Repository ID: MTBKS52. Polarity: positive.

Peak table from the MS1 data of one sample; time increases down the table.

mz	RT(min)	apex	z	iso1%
1062.643	11.54	4.4e1	-	-
413.205	11.54	3.8e1	-	-
1079.515	11.54	3.4e1	-	-
520.880	11.54	3.2e1	-	-
548.289	11.55	8.8e1	2	57
547.291	11.55	8.1e1	2	49
1026.606	11.55	7.4e1	-	-
546.786	11.55	6.4e1	-	-
287.627	11.55	5.9e1	-	-
521.662	11.55	5.6e1	-	-
288.628	11.55	4.7e1	-	-
502.324	11.55	3.5e1	-	-
806.948	11.55	3.3e1	-	-
278.624	11.55	3.3e1	2	36
540.754	11.55	3.3e1	-	-
1075.500	11.55	2.5e1	-	-
1087.565	11.55	2.1e1	-	-
1061.655	11.56	7.3e1	-	-
1092.569	11.56	3.3e1	-	-
1077.507	11.56	3.0e1	-	-
287.122	11.56	2.3e1	-	-
1087.534	11.56	2.0e1	-	-
545.781	11.57	5.4e1	-	-
576.240	11.57	2.2e1	-	-
141.960	11.58	2.8e1	-	-
405.261	11.59	2.5e1	-	-
633.189	11.60	5.2e1	-	-
601.256	11.60	4.5e1	-	-
423.269	11.60	3.8e1	-	-
139.986	11.60	2.9e1	-	-
313.027	11.60	2.3e1	-	-
1149.524	11.61	3.5e1	1	65
1046.648	11.61	2.8e1	-	-
1115.581	11.61	2.7e1	-	-
505.241	11.61	2.0e1	-	-
515.315	11.62	9.5e1	1	31
571.240	11.62	6.7e1	-	-
1054.612	11.62	5.3e1	-	-
1147.495	11.62	5.1e1	-	-
1149.503	11.62	4.4e1	1	51
